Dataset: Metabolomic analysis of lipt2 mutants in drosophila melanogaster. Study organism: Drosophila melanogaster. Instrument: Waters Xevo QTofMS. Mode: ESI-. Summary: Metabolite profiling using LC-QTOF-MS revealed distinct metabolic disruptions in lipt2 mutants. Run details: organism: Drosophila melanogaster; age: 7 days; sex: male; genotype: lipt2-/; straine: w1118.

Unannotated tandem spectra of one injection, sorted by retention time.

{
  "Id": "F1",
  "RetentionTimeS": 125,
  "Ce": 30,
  "mz_array": [59.0147,71.0186,72.9465,78.9653,88.0449,92.9293,94.9273,94.9647,100.0462,101.0268,102.0570,103.0664,112.8984,116.9333,118.9095,120.0546,124.3699,128.0328,129.0115,132.0316,141.0134,146.0458,147.0540,153.0032,156.9998,168.0279,168.8387,171.0044,183.9998,217.0047,241.0060,243.0558,244.0242,296.0034,333.0543,334.0523],
  "intensity_array": [38,5,13,21,8,8,13,5,8,5,100,5,8,5,13,8,5,62,5,15,28,72,5,25,8,41,10,13,49,8,31,8,8,13,62,10]
}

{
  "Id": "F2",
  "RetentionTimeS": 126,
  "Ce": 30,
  "mz_array": [59.0156,59.4211,71.0132,72.9417,78.9625,88.7914,92.9388,96.9801,102.0542,108.8958,110.8995,118.9148,120.9365,126.9970,128.0349,132.0273,132.9845,137.9877,141.0153,141.0468,142.9695,146.0466,152.9953,156.9842,162.8353,168.0269,170.8414,171.0087,173.0217,183.9977,217.0085,241.0180,244.0028,333.0613,351.0267,390.9939],
  "intensity_array": [44,6,6,6,44,6,9,6,100,16,16,25,6,12,56,15,6,6,16,6,6,50,22,9,9,34,9,47,12,19,16,9,9,66,9,9]
}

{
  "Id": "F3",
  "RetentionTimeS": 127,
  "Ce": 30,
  "mz_array": [59.0153,71.0132,72.9442,78.9626,87.0112,88.0403,94.9277,96.9676,102.0550,108.9012,108.9402,110.0323,112.9960,118.9191,127.0038,128.0235,129.0186,129.5668,132.0373,141.0087,142.9771,146.0515,152.9969,156.9834,160.8404,161.0495,168.0332,171.0114,184.0003,200.0502,202.9709,217.0036,241.0083,243.0631,333.0640,334.0637],
  "intensity_array": [62,10,14,48,10,10,10,10,67,10,10,19,14,33,10,10,10,10,14,29,19,52,33,19,19,14,24,52,43,14,14,19,43,14,100,14]
}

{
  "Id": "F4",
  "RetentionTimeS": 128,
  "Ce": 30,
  "mz_array": [59.0142,70.9439,74.9395,78.9622,88.0459,94.9237,96.9702,102.0628,108.9111,110.8918,116.9299,116.9776,118.9231,126.9956,128.0336,132.0293,132.9516,141.0220,142.9771,146.0423,148.9746,151.0399,152.9995,156.9827,160.8404,162.0288,168.0283,170.8413,171.0000,172.0174,184.0065,208.9598,217.0044,241.0136,296.0015,333.0608],
  "intensity_array": [60,7,7,71,11,14,32,45,18,14,14,11,11,11,18,23,7,18,11,32,7,7,29,18,7,7,21,25,35,11,11,14,16,27,15,100]
}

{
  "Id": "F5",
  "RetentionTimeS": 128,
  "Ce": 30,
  "mz_array": [59.0147,68.9977,71.0061,78.9593,92.9266,96.9646,102.0606,103.0085,104.5840,108.8976,110.8961,116.9690,118.9189,126.9997,128.0355,129.0173,132.0369,138.0920,141.0145,142.9771,146.0468,153.0030,156.9802,159.0003,168.8337,171.0035,173.0160,184.0022,202.9886,217.0052,217.0513,241.0063,243.0628,280.0212,333.0604,391.0226],
  "intensity_array": [37,7,10,74,17,7,21,7,7,10,10,13,17,7,18,10,13,7,40,7,20,36,7,7,10,50,17,10,10,23,10,13,10,17,100,10]
}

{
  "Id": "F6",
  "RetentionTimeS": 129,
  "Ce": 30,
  "mz_array": [59.0156,71.0163,78.9595,89.0225,94.9248,102.0551,102.9216,104.0696,108.8969,110.9013,112.9941,118.9188,126.9997,128.0402,129.0115,132.0175,134.9438,141.0132,145.1077,146.0474,152.9913,154.7678,156.9841,160.9685,168.0264,168.8294,169.9966,171.0108,173.0115,203.0030,217.0061,241.0252,243.0699,295.9974,333.0659,376.0932],
  "intensity_array": [100,11,84,16,11,21,11,11,42,11,11,37,16,24,11,11,11,21,11,21,42,11,32,16,21,11,11,21,26,21,63,26,16,21,73,16]
}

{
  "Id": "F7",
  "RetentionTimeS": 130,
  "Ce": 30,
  "mz_array": [59.0143,72.9440,78.9612,86.9255,88.0338,94.9277,102.0487,108.8953,110.8978,111.0228,112.8930,113.0333,118.9242,119.5496,128.9720,140.0209,141.0150,142.9822,146.0406,152.9962,154.0155,156.3891,156.9838,160.8444,170.8283,171.0096,173.0147,181.0702,184.0086,200.0724,208.9642,217.0058,280.0181,296.0025,299.0145,333.0576],
  "intensity_array": [82,12,65,12,29,24,24,29,18,18,12,18,49,12,12,12,29,29,12,65,12,12,53,18,12,47,35,12,12,18,18,24,24,18,18,100]
}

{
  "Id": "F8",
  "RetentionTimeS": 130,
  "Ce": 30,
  "mz_array": [59.0152,70.9504,78.9630,82.0312,85.0327,88.0344,92.9289,94.9248,96.9647,98.0197,102.0523,102.9167,108.9028,110.8987,116.9677,118.9230,119.0406,121.0202,127.0033,141.0262,143.9926,146.0397,156.9928,168.8311,171.0088,173.0102,174.9886,188.9771,192.9578,193.0441,202.9886,217.0062,241.0012,257.1156,295.9963,333.0612],
  "intensity_array": [100,19,27,12,19,19,57,12,19,12,31,19,38,25,12,12,12,12,19,25,19,25,31,19,38,25,19,19,19,38,19,50,25,19,19,52]
}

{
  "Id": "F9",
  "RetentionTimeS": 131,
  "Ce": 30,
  "mz_array": [55.2665,59.0157,74.9450,78.9639,88.0403,94.9281,96.9706,101.0268,102.0588,104.9540,108.9022,110.0250,112.9000,118.9197,127.0076,128.0307,132.9426,140.0358,141.0186,144.4940,152.9940,156.9851,157.0560,170.9201,171.0082,173.0056,174.9501,185.2880,193.0400,194.0320,201.1337,202.9824,203.9993,217.0078,241.0160,333.0659],
  "intensity_array": [9,100,9,26,9,18,13,9,9,9,26,9,9,22,9,9,22,9,35,9,40,34,9,9,48,22,9,9,9,9,9,13,9,53,18,71]
}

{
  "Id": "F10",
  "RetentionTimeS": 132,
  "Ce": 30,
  "mz_array": [59.0142,60.0141,70.9411,78.9592,88.0370,92.9266,94.9090,94.9313,96.9772,101.0231,102.0616,102.9556,108.9036,116.9265,118.9191,132.9516,134.9287,141.0157,142.9688,146.0485,153.0001,154.0588,156.9802,158.9924,162.8405,168.8440,169.9843,171.0049,173.0167,202.9860,216.9969,241.0045,280.0389,295.9943,333.0679,335.0605],
  "intensity_array": [100,11,11,57,11,28,11,28,17,11,11,17,28,11,40,11,11,23,11,11,17,11,28,11,11,23,11,28,17,17,51,28,17,17,28,23]
}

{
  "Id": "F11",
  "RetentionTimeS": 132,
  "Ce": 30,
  "mz_array": [59.0135,70.9493,71.0135,78.9631,89.0214,94.9246,102.0645,110.8961,112.9033,112.9906,114.9709,116.9299,116.9741,118.9226,132.9443,141.0093,146.0406,149.5013,152.4772,153.0009,155.3163,156.3058,156.9957,158.9964,160.8483,170.9997,184.0086,193.0351,196.0843,208.9598,217.0024,240.9864,297.8574,333.0569,356.9514,999.7820],
  "intensity_array": [100,11,11,53,16,16,11,16,11,16,11,11,16,53,11,21,21,5,5,22,5,5,21,11,11,21,11,11,16,11,32,21,11,32,11,11]
}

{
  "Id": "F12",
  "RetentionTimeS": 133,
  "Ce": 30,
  "mz_array": [59.0158,78.9614,92.9302,96.9647,99.0104,102.0588,102.9538,106.0416,108.8976,110.9013,112.9908,113.0149,116.9237,116.9721,118.9218,119.0337,134.0284,141.0152,146.0485,146.9537,152.9829,156.9808,160.8442,171.0067,172.8316,172.9981,174.8292,178.9506,182.9525,193.0178,194.9407,195.9700,202.9865,216.9969,227.8636,333.0538],
  "intensity_array": [100,24,19,10,10,10,10,10,10,19,10,10,19,14,38,10,10,22,10,10,10,29,10,24,10,10,10,14,10,10,14,10,19,48,10,29]
}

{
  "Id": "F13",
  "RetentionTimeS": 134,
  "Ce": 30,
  "mz_array": [59.0159,78.9657,83.0161,99.9209,108.9115,110.9013,112.9907,113.0264,116.9745,118.9193,126.9997,132.9369,141.0196,142.9771,152.9943,156.9900,162.8571,170.8284,171.0038,173.0071,174.8189,175.0011,175.9669,176.9987,177.9659,192.9559,193.0351,202.9953,205.9919,216.9876,218.0006,229.9981,241.0114,264.2065,295.9914,333.0639],
  "intensity_array": [100,11,11,11,22,11,11,17,11,66,11,11,50,11,33,39,11,11,28,20,17,17,11,17,11,11,11,11,11,22,11,11,11,11,33,28]
}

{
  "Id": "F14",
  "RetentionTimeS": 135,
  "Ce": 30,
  "mz_array": [59.0149,70.9425,71.0115,72.9984,78.9657,92.9368,94.9181,102.0635,102.9590,108.5505,108.9083,110.1612,110.8995,112.9875,116.9284,116.9677,118.9227,132.9479,141.0174,152.9944,156.9884,168.8414,171.0097,174.9799,181.0702,201.0445,202.9778,217.0029,243.0728,260.7961,286.0878,294.9261,296.0164,333.0650,486.9865,588.6555],
  "intensity_array": [100,12,12,8,15,8,8,23,15,8,15,8,20,8,12,12,50,8,46,8,23,8,19,8,8,8,8,54,8,8,8,8,15,38,8,8]
}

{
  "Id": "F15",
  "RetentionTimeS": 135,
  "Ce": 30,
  "mz_array": [59.0161,70.9519,72.9495,78.9599,92.9216,94.9306,102.0515,108.9012,110.0250,110.8988,112.4020,116.9310,116.9814,118.9209,120.9386,127.0026,128.0182,128.8786,130.9779,132.9333,141.0190,143.0378,144.9739,153.0000,156.9833,157.9862,158.9963,170.9997,173.0251,174.9933,178.8596,184.0210,217.0048,256.1180,295.9861,310.8914],
  "intensity_array": [100,13,13,13,13,13,13,13,13,45,13,27,13,73,20,33,20,13,13,20,73,13,13,33,60,13,13,27,20,20,13,13,80,13,20,13]
}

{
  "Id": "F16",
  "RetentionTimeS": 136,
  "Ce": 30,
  "mz_array": [59.0148,78.9581,86.0587,92.9307,94.9281,101.0189,102.9089,102.9506,108.9114,110.9066,111.0265,112.9033,112.9866,116.9300,116.9679,118.9218,119.0513,120.9295,127.0029,128.0346,134.9511,141.0134,142.9695,152.0355,152.9953,156.9861,168.8556,170.8408,173.0151,178.9401,192.9492,217.0049,218.0096,241.0034,333.0470,334.0702],
  "intensity_array": [100,17,9,22,17,14,13,9,22,13,13,9,20,13,13,43,9,9,30,9,9,43,9,9,30,26,13,9,13,9,13,26,9,17,30,9]
}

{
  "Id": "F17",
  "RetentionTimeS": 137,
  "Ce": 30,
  "mz_array": [59.0153,70.9493,72.9444,78.9587,82.0343,86.0645,92.9277,94.9172,96.9178,96.9680,99.9242,101.0202,102.9538,108.4514,108.9012,110.8883,114.9468,116.9711,118.9304,127.0024,132.9445,141.0178,142.9658,145.0581,152.9884,156.9822,162.8446,162.9659,170.9968,178.9444,195.0665,202.0930,202.9906,217.0064,239.9885,333.0684],
  "intensity_array": [100,9,9,19,9,9,9,15,9,14,9,9,9,9,19,9,9,9,28,19,14,65,19,9,19,56,9,9,19,9,9,9,19,70,9,19]
}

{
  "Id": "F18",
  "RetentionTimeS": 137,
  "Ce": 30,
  "mz_array": [59.0154,70.9411,72.9541,73.3782,78.9618,92.9331,94.9277,102.9632,107.5522,108.9012,110.0288,110.9015,116.9298,116.9679,118.9241,120.3655,120.9258,123.6851,127.0140,128.9541,132.9531,141.0118,142.9740,153.0064,156.9930,160.8524,168.0262,171.0028,174.9799,192.9382,195.0394,200.0794,217.0048,260.0237,333.0582,404.7172],
  "intensity_array": [100,13,20,13,33,47,13,13,7,13,13,20,20,20,38,7,20,7,13,13,20,27,33,13,33,13,13,13,13,13,13,13,40,13,47,13]
}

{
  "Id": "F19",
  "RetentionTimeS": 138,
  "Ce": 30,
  "mz_array": [59.0172,60.0162,70.9546,71.0163,72.9440,78.9577,92.9244,94.9273,101.0202,108.9055,110.8963,112.9911,116.9369,116.9679,118.9236,119.9346,126.9956,129.0153,132.9407,134.9438,140.0133,141.0131,142.9771,152.9962,156.9898,158.9987,161.0374,162.0288,166.8578,170.8350,172.8403,173.0167,184.0041,192.9735,217.0054,333.0633],
  "intensity_array": [100,10,10,10,10,30,15,24,10,29,14,19,10,14,24,10,14,10,10,10,10,31,10,14,35,14,10,10,10,14,22,14,10,10,57,43]
}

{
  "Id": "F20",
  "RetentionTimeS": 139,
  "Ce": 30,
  "mz_array": [59.0170,72.9444,78.9571,86.0619,87.0143,89.0305,92.9309,94.9264,102.9544,108.9071,110.8780,116.9299,116.9712,118.9185,120.9195,125.8771,132.9479,141.0188,152.9870,156.9860,159.0022,160.8404,162.8366,171.0192,173.0182,174.9986,185.9745,192.9662,194.9673,202.9728,203.0045,208.9486,217.0103,274.9577,316.8785,333.0563],
  "intensity_array": [100,16,32,24,16,16,48,24,40,16,16,16,27,95,16,16,16,71,16,63,24,16,16,24,32,24,16,32,24,16,16,24,55,24,16,24]
}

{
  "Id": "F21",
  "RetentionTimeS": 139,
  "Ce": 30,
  "mz_array": [59.0169,60.0162,70.9467,74.9419,78.9587,79.9545,92.9276,94.9258,96.9177,102.9217,108.8976,110.9014,112.9000,113.6559,116.9334,116.9758,118.9159,120.0249,127.8688,128.0487,132.9479,134.9438,141.0091,152.9992,156.9844,159.0022,170.8389,171.0108,192.9668,195.0356,202.9906,217.0185,233.1530,240.9982,270.1965,333.0664],
  "intensity_array": [100,11,16,11,16,11,11,21,16,11,31,11,11,11,16,26,53,11,11,11,11,11,16,21,47,16,16,21,16,11,21,53,11,16,11,37]
}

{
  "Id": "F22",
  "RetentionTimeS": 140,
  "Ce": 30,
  "mz_array": [59.0152,59.0350,78.9604,89.0185,92.9344,101.0358,102.0649,102.9281,102.9668,108.9058,116.9241,118.9245,120.9260,126.9997,128.0382,132.9433,134.4140,138.7110,141.0216,142.9794,145.4286,152.9979,156.9881,160.8486,165.0319,168.8414,170.8204,172.8333,172.9945,174.9817,192.9559,202.9853,217.0096,333.0478,335.0665,762.2708],
  "intensity_array": [69,13,24,12,24,12,18,12,12,18,32,100,12,12,18,29,6,6,35,18,6,12,53,12,18,12,18,18,18,18,12,24,24,18,12,12]
}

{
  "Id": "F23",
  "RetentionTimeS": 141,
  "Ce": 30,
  "mz_array": [59.0161,59.0342,60.0185,78.9628,83.0102,92.9265,102.0515,102.9370,108.8994,110.8946,114.0508,116.9336,116.9677,118.9194,127.0038,132.9516,140.1109,141.0225,142.9690,143.0019,152.9938,156.9931,159.0082,160.8283,162.8306,170.8327,171.0060,173.0073,178.9354,189.9304,195.0665,200.0842,202.9506,203.8297,217.0098,333.0681],
  "intensity_array": [71,21,21,14,14,55,14,36,29,14,14,21,14,100,14,14,14,21,20,29,21,36,14,14,21,21,19,29,14,14,14,14,14,21,64,21]
}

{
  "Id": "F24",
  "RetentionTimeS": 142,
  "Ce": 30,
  "mz_array": [59.0171,59.6293,71.0176,78.9619,86.0614,92.9283,94.9315,99.9242,102.9540,108.9015,110.0214,110.8922,111.0145,112.9885,113.0210,113.2939,115.0012,115.0525,116.9231,116.9776,118.9153,125.8696,126.9997,132.9646,134.8736,134.9062,141.0130,156.9887,159.8326,160.8483,162.8529,194.9495,202.9799,217.0014,241.0133,333.0494],
  "intensity_array": [100,12,18,18,12,30,24,12,18,42,12,30,12,33,12,12,12,12,12,18,72,12,24,18,12,12,36,42,12,12,12,18,18,60,18,42]
}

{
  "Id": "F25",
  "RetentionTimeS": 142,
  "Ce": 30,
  "mz_array": [59.0146,60.0138,61.5186,71.0241,72.9442,78.9571,86.9281,94.9294,96.9770,99.9273,101.0202,102.0618,102.9600,104.0371,108.9021,110.0322,110.9101,111.0115,112.9969,116.9264,116.9985,118.9136,127.0013,134.9510,141.0101,142.9673,144.8710,152.9962,156.9898,171.0028,174.9915,180.9492,192.9521,202.9812,216.9960,333.0478],
  "intensity_array": [100,15,10,10,15,15,10,15,10,15,10,10,16,10,40,10,35,10,20,10,10,55,25,25,25,15,30,15,33,20,20,15,15,35,35,25]
}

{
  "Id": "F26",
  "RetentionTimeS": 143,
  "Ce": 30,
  "mz_array": [59.0146,69.0374,71.0133,78.9610,86.9315,89.0186,92.9301,94.9213,99.0093,102.9152,108.9012,116.9396,118.9192,120.9295,134.8922,141.0168,142.9241,142.9659,142.9923,146.8673,152.9979,156.9779,157.0125,160.8423,162.8406,171.0108,172.8356,173.0085,174.8292,174.9889,178.9525,195.0468,201.8273,202.9885,217.0045,333.0608],
  "intensity_array": [73,9,23,18,9,14,18,14,18,9,18,18,100,9,18,36,9,14,9,14,9,14,9,27,14,9,9,27,9,9,9,14,9,27,41,23]
}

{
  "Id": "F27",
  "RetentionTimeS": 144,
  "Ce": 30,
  "mz_array": [59.0149,70.9442,92.9309,99.0011,101.0233,102.9281,108.9076,110.8974,112.9904,116.9231,118.9211,118.9713,128.8887,129.0201,132.9442,140.9971,141.0319,142.9682,144.8705,146.8730,156.9842,160.8427,170.8241,171.0108,172.8356,173.0033,174.9906,183.9957,186.8577,190.9354,192.9568,201.8273,202.9917,217.0059,260.7660,622.4787],
  "intensity_array": [83,17,25,17,25,38,33,42,42,17,100,22,17,42,33,17,17,33,25,17,25,25,25,17,33,33,25,17,17,17,17,17,17,83,17,25]
}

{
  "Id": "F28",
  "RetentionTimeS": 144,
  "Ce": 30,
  "mz_array": [59.0146,71.0186,72.9442,78.9601,92.9306,94.9306,99.0107,102.9353,108.9005,110.9007,116.9319,116.9711,118.9206,118.9747,126.9974,132.9407,141.0198,142.7119,142.9624,143.2122,156.8764,156.9795,157.9991,158.9855,160.8444,162.8469,165.0330,172.8270,174.0167,188.9698,192.9521,202.9897,203.9605,217.0071,238.1064,572.7968],
  "intensity_array": [90,15,23,23,38,31,31,23,41,52,23,31,100,15,23,15,54,8,15,8,15,46,15,31,31,31,23,15,23,15,23,23,23,69,15,15]
}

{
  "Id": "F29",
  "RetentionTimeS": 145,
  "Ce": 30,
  "mz_array": [59.0163,59.1504,60.0116,72.9495,78.9601,92.9312,99.9335,100.9246,102.9615,108.9012,110.8980,112.8944,112.9906,115.7060,116.9262,118.9169,118.9747,120.9260,128.9577,132.9461,134.8591,140.0998,141.0174,142.9809,156.9908,157.9862,160.8201,161.0341,162.8366,168.8658,173.0084,174.9906,192.9517,217.0040,288.8831,333.0599],
  "intensity_array": [100,11,11,11,11,21,11,16,16,11,11,16,16,11,31,79,11,11,11,20,11,11,45,11,26,11,11,11,11,16,32,16,21,47,11,16]
}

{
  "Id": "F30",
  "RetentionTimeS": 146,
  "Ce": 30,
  "mz_array": [59.0152,78.9514,89.0186,92.9307,94.9248,99.0063,102.9570,108.8976,112.9902,116.9741,118.9276,119.9384,127.0069,140.0169,141.0189,142.9793,144.9664,146.0565,153.0064,156.9910,157.9862,162.8366,165.0363,168.8498,170.8326,172.8356,182.3483,188.9696,192.9584,194.2748,195.0533,202.9726,217.0013,259.2166,274.9705,333.0623],
  "intensity_array": [100,17,11,11,11,17,11,22,22,17,50,11,11,11,22,17,11,11,11,22,11,11,17,11,11,17,6,11,21,6,11,11,39,11,11,22]
}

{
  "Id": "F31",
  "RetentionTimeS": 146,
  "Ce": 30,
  "mz_array": [59.0162,71.0151,72.0131,72.9467,75.0136,86.0614,89.0211,92.9259,99.0093,102.9281,110.8974,111.0123,116.9623,118.9255,127.0020,127.8585,132.9500,134.9588,141.0189,144.9778,156.9914,159.0085,165.0450,170.8326,170.9778,173.0167,174.9798,193.0482,195.0528,202.9862,217.0078,217.1588,217.9937,280.0181,320.7512,420.0947],
  "intensity_array": [100,21,14,14,21,14,14,21,29,14,29,28,21,50,21,14,21,21,62,14,36,21,14,14,14,21,29,14,14,36,71,14,21,14,14,14]
}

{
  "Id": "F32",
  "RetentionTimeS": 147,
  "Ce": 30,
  "mz_array": [59.0148,60.0188,61.0274,71.0077,75.0116,78.9587,92.9246,99.0093,102.9557,108.9106,112.9922,118.9232,129.0116,134.9473,141.0168,142.6059,144.7872,152.9870,156.9733,159.0124,165.0405,173.0104,174.8414,174.9995,192.9648,195.0430,196.0507,200.5860,217.0033,244.7908,341.1058,366.1505,375.0167,502.7957,556.8538,979.4404],
  "intensity_array": [100,8,8,8,19,12,8,19,12,15,12,19,12,8,31,4,4,8,17,8,8,8,12,15,8,42,8,8,27,8,8,8,8,8,8,8]
}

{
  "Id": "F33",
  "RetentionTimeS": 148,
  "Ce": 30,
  "mz_array": [59.0146,70.9549,75.0096,85.0299,88.0165,89.0185,92.9304,94.9230,99.0076,108.8908,118.9194,120.9295,128.9657,129.0155,129.7726,132.9547,135.0801,141.0391,142.9695,156.9772,158.9283,165.0363,173.0084,175.0179,181.0876,183.0125,193.0261,195.0558,196.0507,197.0508,217.0064,218.7595,241.5625,284.9138,545.1282,552.8069],
  "intensity_array": [46,6,43,6,6,6,11,9,9,6,11,6,6,20,3,6,9,6,9,11,6,9,9,6,6,6,6,100,6,6,34,6,6,6,6,6]
}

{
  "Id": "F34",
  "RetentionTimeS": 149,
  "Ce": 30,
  "mz_array": [59.0153,71.0166,75.0080,76.3012,85.0299,87.0133,89.0186,96.9208,99.0107,99.9273,102.0746,108.9041,110.8987,116.9721,118.0088,118.9162,127.0038,128.0020,129.0172,130.0255,132.9480,141.0281,142.0423,156.9921,171.0108,172.9771,173.0217,173.3028,175.0221,177.0438,195.0510,196.0491,216.9938,253.0150,255.0125,413.0796],
  "intensity_array": [32,6,42,3,5,11,3,3,11,3,3,5,5,4,3,3,5,3,18,3,3,4,3,8,3,4,4,3,3,5,100,6,13,4,4,6]
}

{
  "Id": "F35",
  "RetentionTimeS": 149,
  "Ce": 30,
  "mz_array": [57.0436,59.0155,60.0236,60.5603,70.9519,71.0128,72.9901,75.0105,76.0060,78.9601,85.0268,86.0469,87.0087,87.0437,99.0057,100.0096,101.0268,101.5466,102.0485,110.8914,116.8955,116.9711,119.0267,129.0181,130.0255,139.0360,139.9984,141.0108,156.9758,159.0164,177.0365,195.0493,196.0633,413.0858,429.0688,430.0533],
  "intensity_array": [3,15,2,2,2,10,2,40,2,2,4,2,6,2,15,2,2,2,2,2,2,2,2,25,2,2,2,3,2,2,3,100,10,9,5,2]
}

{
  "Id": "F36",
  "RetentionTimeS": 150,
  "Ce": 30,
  "mz_array": [57.0415,59.0162,71.0152,72.3122,72.9931,75.0099,76.5474,85.0317,87.0058,87.0330,88.0148,89.0246,99.0111,101.0266,102.9534,113.0181,118.9247,129.0182,130.0276,141.0178,156.9883,159.0262,177.0380,195.0497,196.0567,197.0517,197.0925,216.9928,253.0082,268.9736,274.9925,413.0874,414.0757,429.0565,430.0672,647.1017],
  "intensity_array": [2,12,8,1,4,58,1,6,8,1,2,2,18,3,2,2,2,28,2,4,4,3,2,100,8,4,2,2,3,3,2,9,3,13,3,2]
}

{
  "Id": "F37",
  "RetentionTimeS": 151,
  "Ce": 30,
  "mz_array": [57.0326,59.0168,70.9552,71.0141,72.9927,75.0095,75.9733,76.0116,77.0073,78.9638,85.0327,87.0099,89.0276,96.9686,99.0072,100.0126,101.0252,112.9892,129.0198,130.0187,131.0269,141.0212,159.0302,173.0144,177.0378,195.0502,195.3834,196.0552,196.3522,197.0596,293.0312,413.0885,414.0981,429.0636,430.0565,431.0662],
  "intensity_array": [2,7,1,10,2,60,1,2,1,4,9,10,4,2,14,2,4,2,25,3,2,2,1,1,4,100,1,7,1,2,2,7,2,12,2,2]
}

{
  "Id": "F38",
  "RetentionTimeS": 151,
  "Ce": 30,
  "mz_array": [57.0369,59.0151,71.0154,72.9900,73.0237,75.0100,76.0119,78.9603,85.0311,87.0087,89.0218,96.9689,99.0076,101.0247,111.0176,129.0167,131.0312,141.0199,159.0353,177.0397,193.0200,195.0499,196.0539,196.7469,196.9779,197.0596,217.0066,330.9887,391.1136,413.0937,429.0663,430.0546],
  "intensity_array": [1,4,11,2,1,60,1,11,8,17,3,10,20,3,1,36,1,1,3,3,1,100,10,1,1,1,1,2,1,6,7,1]
}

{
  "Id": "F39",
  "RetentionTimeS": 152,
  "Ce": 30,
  "mz_array": [59.0162,71.0152,72.9933,73.0343,75.0101,76.0149,78.9608,85.0288,87.0112,89.0278,96.9695,99.0091,101.0265,113.0246,129.0196,130.0204,158.9321,159.0303,176.9274,177.0373,193.0375,194.9468,195.0505,196.0538,197.0575,214.8869,232.9066,234.8974,292.9352,330.8735,330.9591,352.8577,399.1127,413.0879,429.0557,564.8846],
  "intensity_array": [5,12,5,1,71,2,22,9,17,4,34,20,2,2,40,1,1,2,2,5,1,3,100,8,3,1,3,1,1,1,1,1,2,1,1,1]
}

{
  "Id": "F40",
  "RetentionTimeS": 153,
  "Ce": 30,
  "mz_array": [59.0138,71.0149,72.9928,75.0087,76.0135,78.9605,85.0299,87.0082,89.0229,96.9696,99.0087,101.0250,129.0184,131.0271,158.9247,159.0344,176.9342,177.0426,193.0293,194.9446,195.0499,196.0517,197.0487,198.9223,216.9277,221.0464,232.9002,292.9241,293.0437,330.8763,368.8338,390.8990,398.1003,399.0948,428.8499,466.8192],
  "intensity_array": [4,8,4,68,3,45,7,11,2,74,19,2,43,2,3,3,12,4,2,17,100,7,3,2,4,2,7,6,2,6,2,2,3,14,5,3]
}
